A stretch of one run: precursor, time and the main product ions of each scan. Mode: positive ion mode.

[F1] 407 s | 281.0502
dominant (30-100%) at m/z 245.1797; 263.1908; 264.2070.
intermediate (5-30%) at m/z 246.2054.
minor (0-5%) at m/z 121.1504; 135.1152; 137.1414; 142.1306; 149.1360; 151.1310; 155.1358; 156.1875; 161.1838; 163.1276; 165.0774; 167.1425; 170.1035; 171.1653; 179.1057; 182.1757; 184.1707; 189.1242; 196.2049; 197.1654; 198.1664; 203.1913; 210.2613; 221.1901; 224.2168; 225.0786; 253.2786; 262.2361.

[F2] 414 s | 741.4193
dominant (30-100%) at m/z 723.5096.
intermediate (5-30%) at m/z 307.1400; 363.2231; 639.4078; 673.4659; 682.5656; 683.5112; 685.4493; 705.5107; 722.6626.
minor (0-5%) at m/z 210.1819; 223.1024; 279.2118; 345.3157; 429.3412; 447.3604; 483.4173; 601.3781; 621.4713; 655.4529; 657.4454; 665.5734; 667.4022; 671.5070; 672.6046; 679.5551; 681.9572; 697.4978; 704.8142; 724.5029.

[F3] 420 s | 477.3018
dominant (30-100%) at m/z 420.2593; 421.2206.
intermediate (5-30%) at m/z 364.1643; 365.1518; 459.2357.
minor (0-5%) at m/z 393.1995; 409.2237; 419.3208; 422.1471; 441.2907.

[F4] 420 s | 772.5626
dominant (30-100%) at m/z 298.2161; 754.5679.
intermediate (5-30%) at m/z 263.2545; 280.2050; 475.2635; 753.6772; 772.5674.
minor (0-5%) at m/z 245.1776; 281.1793; 363.1425; 419.2227; 630.5167; 636.4439; 648.4379; 684.4623; 688.3951; 704.4671; 710.5746; 714.4851; 716.4673; 728.5254; 736.6063; 737.5584; 755.5778.

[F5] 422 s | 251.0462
dominant (30-100%) at m/z 233.1952.
intermediate (5-30%) at m/z 139.1066; 173.2187; 179.1618; 195.0713; 205.1154; 207.1394; 209.0618; 215.0943; 233.9582.
minor (0-5%) at m/z 85.0756; 95.1132; 150.9817; 152.0982; 157.1967; 165.1947; 169.1342; 175.0275; 180.9932; 191.1154; 196.1105; 223.2154; 236.1037.

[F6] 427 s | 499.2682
dominant (30-100%) at m/z 335.1698; 481.2778.
intermediate (5-30%) at m/z 147.0474; 153.0565; 171.0433; 299.1382; 317.1690; 431.2823; 463.3635.
minor (0-5%) at m/z 123.0612; 245.1074; 279.1968; 287.1301; 375.1679; 385.2414; 397.3691; 411.2918; 413.3154; 415.1696; 425.2298; 427.2500; 429.3427; 443.2568; 482.3982.

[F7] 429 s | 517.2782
dominant (30-100%) at m/z 499.2984.
intermediate (5-30%) at m/z 335.1082; 353.2545; 429.2608; 449.2505; 461.1899; 481.3530; 500.3304.
minor (0-5%) at m/z 146.9567; 271.2128; 281.1479; 297.1932; 352.3715; 361.0319; 377.2303; 391.2110; 393.2281; 397.3232; 411.3922; 415.3285; 431.2854; 433.4292; 443.2411; 447.2340; 448.3793; 457.3335; 459.2539; 463.4250; 471.4404; 472.3551; 473.3970; 480.2188; 482.5289; 489.2975; 497.8964; 508.3607.

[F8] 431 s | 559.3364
dominant (30-100%) at m/z 541.3402.
intermediate (5-30%) at m/z 355.1963; 475.2113; 491.3063; 501.3249; 503.2208; 513.3974; 523.3350; 540.3546; 542.3456; 550.1486; 559.3380.
minor (0-5%) at m/z 274.2279; 290.2984; 319.1245; 372.3305; 373.2505; 377.1636; 419.2273; 423.2606; 435.2090; 455.2907; 457.2643; 473.2824; 474.2791; 483.3043; 489.4222; 490.3351; 495.3379; 499.3290; 500.6618; 502.3841; 505.4856; 515.4210; 522.4211; 527.4108.

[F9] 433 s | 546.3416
dominant (30-100%) at m/z 353.1924; 483.3107; 501.1984.
intermediate (5-30%) at m/z 335.1964; 528.4939; 529.4064.
minor (0-5%) at m/z 171.0628; 189.0611; 337.1642; 353.8537; 499.5185; 527.5658.

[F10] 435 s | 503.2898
dominant (30-100%) at m/z 485.2930; 486.3083.
intermediate (5-30%) at m/z 411.3361; 429.2703; 435.0368; 447.2820; 467.3142.
minor (0-5%) at m/z 291.2364; 303.2201; 305.1585; 354.2263; 355.2517; 359.2886; 373.2374; 377.2021; 379.1401; 383.1939; 391.3280; 401.2762; 403.1010; 409.4346; 410.3108; 415.2164; 417.2741; 419.3150; 427.2992; 431.2641; 433.3099; 443.3084; 445.3219; 449.2889; 457.4546; 459.3371; 471.2415; 475.3435; 494.3326.

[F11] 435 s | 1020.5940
dominant (30-100%) at m/z 1002.6492.
intermediate (5-30%) at m/z 698.6362; 714.6071; 831.6335; 856.6917; 862.7969; 907.6876; 952.7217; 976.9801; 984.7053; 988.8931; 992.7137; 1003.7346; 1012.0609.
minor (0-5%) at m/z 633.4838; 666.3849; 700.5587; 702.6198; 715.9097; 716.7551; 752.6533; 762.6541; 836.6602; 864.6855; 879.9706; 885.5582; 894.6456; 922.4503; 934.5312; 950.5753; 951.6383; 962.1847; 963.0018; 963.6971; 974.8153; 990.0635.

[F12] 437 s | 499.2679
dominant (30-100%) at m/z 335.1357; 481.2455.
intermediate (5-30%) at m/z 147.0063; 153.0147; 171.0360; 299.1238; 317.1492; 431.2442.
minor (0-5%) at m/z 123.0363; 165.0579; 279.0311; 286.9530; 295.0319; 397.2596; 425.2472; 427.3079; 429.3330; 439.2630; 443.3273; 453.2513; 455.3105; 463.3337.

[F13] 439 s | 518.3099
dominant (30-100%) at m/z 500.2788; 501.3416.
intermediate (5-30%) at m/z 353.1192; 462.2827; 482.4149; 483.2985.
minor (0-5%) at m/z 274.2495; 287.8405; 290.3452; 316.2960; 320.9716; 336.2535; 380.0825; 382.3481; 415.3155; 416.2266; 430.2986; 433.2582; 450.3636; 455.3010; 463.8013; 486.3857; 498.6706.

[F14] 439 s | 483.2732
dominant (30-100%) at m/z 335.1227.
intermediate (5-30%) at m/z 133.0182; 147.0364; 153.0158; 171.0083; 301.0888; 317.1226; 465.3979.
minor (0-5%) at m/z 111.1427; 123.0688; 128.9841; 137.1026; 149.0470; 150.9980; 165.0643; 169.0565; 213.0430; 255.1329; 283.1602; 299.2018; 319.1128; 333.1037; 415.1622; 425.2768; 427.2685; 447.3194; 466.3323.

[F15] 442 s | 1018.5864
dominant (30-100%) at m/z 1000.7271.
intermediate (5-30%) at m/z 463.3595; 525.0966; 562.4103; 570.3611; 574.4395; 593.9288; 627.0926; 714.5255; 757.4550; 790.4147; 816.4550; 844.6567; 859.5500; 873.1151; 876.7390; 880.6013; 888.2398; 920.5945; 931.5376; 934.6607; 950.6223; 960.6580; 972.8613; 974.7648; 982.6871; 983.7004; 986.7081; 1001.6320; 1003.2298.
minor (0-5%) at m/z 319.2757; 647.2898; 712.8179; 734.6963; 973.6817; 980.8814.

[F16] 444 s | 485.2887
dominant (30-100%) at m/z 133.0488; 351.1617; 467.3319.
intermediate (5-30%) at m/z 105.1159; 123.1201; 147.0374; 151.0529; 153.0062; 169.0685; 171.0440; 187.0430; 285.2061; 303.1479; 333.1339; 335.1680; 336.1975; 337.2150; 417.2818; 429.2669; 449.3785; 466.3526.
minor (0-5%) at m/z 111.0820; 127.0554; 139.1083; 165.0448; 243.1207; 261.0850; 273.1874; 279.1752; 315.1449; 397.1827; 399.2549; 401.2273; 428.3679; 439.3688; 468.3228.

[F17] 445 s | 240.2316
dominant (30-100%) at m/z 222.0540; 236.0228.
intermediate (5-30%) at m/z 96.0850; 150.0694; 171.1251; 184.1591; 194.1461; 199.1235; 205.1700; 205.7926; 232.1751; 233.9550; 235.1143; 237.1382.
minor (0-5%) at m/z 178.1911; 212.2250.

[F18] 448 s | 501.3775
dominant (30-100%) at m/z 409.3684; 427.3659; 483.4037.
intermediate (5-30%) at m/z 353.3112.
minor (0-5%) at m/z 335.3151; 371.2425; 415.3017; 433.3602; 445.3339; 465.4079; 484.1171.

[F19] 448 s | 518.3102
dominant (30-100%) at m/z 500.3635; 501.2687.
intermediate (5-30%) at m/z 274.3425; 353.1472; 415.2535; 433.3235; 450.3311; 462.2890; 482.2579; 483.3815.
minor (0-5%) at m/z 261.2151; 290.3389; 301.2955; 316.2888; 354.2816; 365.1268; 367.2270; 375.1674; 388.3969; 392.3041; 394.3044; 430.4347; 440.3259; 449.3939; 455.3797; 458.3637; 460.4467; 464.5043; 472.3715; 473.4925; 474.4091; 486.4669; 490.5020; 498.9692; 501.9003; 509.9146.

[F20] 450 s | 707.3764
dominant (30-100%) at m/z 639.3823; 688.6909; 689.5029.
intermediate (5-30%) at m/z 345.1884; 413.3209; 427.2803; 463.3797; 499.2527; 567.3386; 571.3435; 576.4972; 581.3481; 583.3105; 593.5401; 594.4799; 605.3657; 619.3937; 621.4617; 623.4020; 637.4431; 638.5167; 649.4161; 651.3671; 671.4870; 690.5126.
minor (0-5%) at m/z 325.1484; 343.2216; 358.3345; 359.3046; 429.2961; 462.3692; 513.2938; 575.5165; 647.5404; 663.5102; 670.5209.

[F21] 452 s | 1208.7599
dominant (30-100%) at m/z 1063.7434; 1190.7170; 1191.8068.
intermediate (5-30%) at m/z 279.1839; 619.4991; 663.4826; 679.5974; 712.5410; 784.7955; 911.8029; 1003.6575; 1062.8765; 1064.3805; 1071.7354; 1108.1184; 1120.7760; 1131.5896; 1136.6803; 1138.6149; 1164.2440; 1165.0603; 1172.8331; 1199.3416.
minor (0-5%) at m/z 354.6791; 487.4915; 603.4396; 798.6650; 863.3290; 892.8001; 978.6924; 1009.7650; 1070.8250; 1104.6710; 1118.6552; 1143.3224; 1192.7672.

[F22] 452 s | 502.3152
dominant (30-100%) at m/z 485.3936; 486.3341.
intermediate (5-30%) at m/z 411.3563; 429.3481; 447.2054; 467.4655.
minor (0-5%) at m/z 177.0110; 251.0734; 299.0854; 355.2494; 359.2373; 361.3051; 375.2879; 377.2448; 379.2027; 383.2859; 391.1571; 401.1895; 409.3664; 410.4388; 415.2758; 417.4247; 419.2894; 427.3557; 431.3264; 435.2310; 443.2968; 445.3658; 449.3655; 457.2604; 459.3358; 461.1440; 468.2606; 471.3182; 475.2875; 484.3342.

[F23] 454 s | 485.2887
dominant (30-100%) at m/z 133.0239; 351.1451.
intermediate (5-30%) at m/z 147.0297; 169.0349; 187.0245; 279.0841; 285.1248; 333.1315; 335.1440; 467.2787.
minor (0-5%) at m/z 105.0957; 111.0833; 123.1060; 139.0254; 151.0398; 153.0112; 165.0518; 171.0459; 243.1876; 261.0887; 267.1109; 273.0611; 293.1866; 303.2110; 315.0172; 353.1168; 361.1790; 417.1931.

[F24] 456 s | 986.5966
dominant (30-100%) at m/z 968.7794; 969.7501.
intermediate (5-30%) at m/z 917.5784; 918.6085; 928.6425; 933.6365; 949.3998; 950.6990; 951.6482; 954.7909; 968.0222.
minor (0-5%) at m/z 485.3498; 502.5085; 509.3068; 583.4254; 669.5763; 672.6281; 705.4087; 751.8116; 807.7697; 849.6661; 856.8456; 884.6661; 899.6244; 900.6058; 902.5443; 909.7926; 910.5689; 916.2022; 924.6907; 930.6946; 932.7770; 938.0021; 940.9831; 941.6839; 942.7849.

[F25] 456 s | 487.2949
dominant (30-100%) at m/z 133.0668; 134.0755; 468.4101; 469.3524.
intermediate (5-30%) at m/z 135.0849; 139.0953; 147.0079; 147.9789; 151.1076; 169.0263; 170.1188; 187.0686; 285.1536; 333.2310; 334.1919; 335.2002; 336.1427; 337.2602; 351.2646; 352.1766; 353.1953.
minor (0-5%) at m/z 149.0627; 153.0910; 171.0784; 188.1491; 243.2509; 244.2003; 245.2863; 279.1387; 280.1800; 281.2346; 286.1599; 287.2529; 317.2215; 426.4171; 451.4706.

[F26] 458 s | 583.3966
dominant (30-100%) at m/z 291.1583; 355.1898; 357.2051; 373.2000; 391.2098; 523.2357.
intermediate (5-30%) at m/z 133.1007; 167.0377; 185.0481; 217.1585; 219.1011; 223.0962; 227.0585; 235.0960; 239.0912; 275.1640; 283.1327; 287.1272; 289.1427; 301.1430; 303.1577; 307.1535; 315.1273; 315.1509; 339.1945; 345.2044; 375.2157; 411.2520; 423.2520; 427.2472; 429.2619; 435.1684; 441.2628; 459.2732; 497.3268; 515.3380.

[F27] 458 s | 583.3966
dominant (30-100%) at m/z 497.3584; 515.3313; 565.3882.
intermediate (5-30%) at m/z 357.1771; 375.2109; 391.1816; 429.3533; 441.2150; 443.2949; 447.2845; 459.2222; 499.3039; 513.4549; 514.5230; 523.2084; 547.4485; 564.4543.
minor (0-5%) at m/z 291.1333; 307.1114; 363.1769; 373.1833; 395.2210; 413.2928; 425.3776; 431.3849; 445.3951; 463.3673; 479.3250; 481.4203; 495.2711; 496.5208; 516.0368; 524.2137; 527.3170; 529.3901; 566.3642.

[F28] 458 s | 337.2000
dominant (30-100%) at m/z 133.0344; 149.0201; 171.0161; 188.9900.
intermediate (5-30%) at m/z 153.0176; 319.1965.
minor (0-5%) at m/z 81.0746; 99.0400; 109.0207; 111.0386; 114.9760; 123.0721; 125.0837; 127.0532; 129.0764; 135.0752; 141.0571; 143.0068; 187.0151; 199.0742; 201.1425; 203.1214; 213.0983; 216.9677; 229.1199; 231.0952; 247.1382; 249.1217; 251.1183; 255.2229; 271.1562; 281.0526; 283.1752; 301.1474.

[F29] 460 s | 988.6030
dominant (30-100%) at m/z 970.6416.
intermediate (5-30%) at m/z 504.3546; 506.2961; 746.6841; 784.5919; 844.7669; 851.8799; 852.5059; 862.1748; 904.7137; 920.6752; 934.5917; 944.6874; 945.6652; 952.6921; 953.6305; 969.8216; 971.7761.
minor (0-5%) at m/z 336.9234; 418.2652; 485.4417; 513.9928; 560.3245; 574.4167; 609.5590; 698.6078; 763.2949; 807.8643; 826.9376; 834.6215; 854.3679; 869.0353; 912.4663; 951.9777; 956.6898; 976.5624.

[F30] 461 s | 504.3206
dominant (30-100%) at m/z 133.1008; 208.0848; 217.1583; 262.1214; 282.1285; 445.2704.
intermediate (5-30%) at m/z 97.8742; 102.8767; 186.0713; 188.0759; 199.2386; 227.0582; 236.1483; 454.3482; 463.1894; 497.1649.

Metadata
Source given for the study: soil microbial community
Instrument: LTQ Orbitrap Velos Pro
Sample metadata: method: LC-MS/MS positive mode, reversed-phase lipidomics; material: arid grassland soil; time: 90 min after wet-up; treatment: rewetting with water to 19% gravimetric water
Dataset: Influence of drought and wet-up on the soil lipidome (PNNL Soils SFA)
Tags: soil lipidomics, drought, wet-up
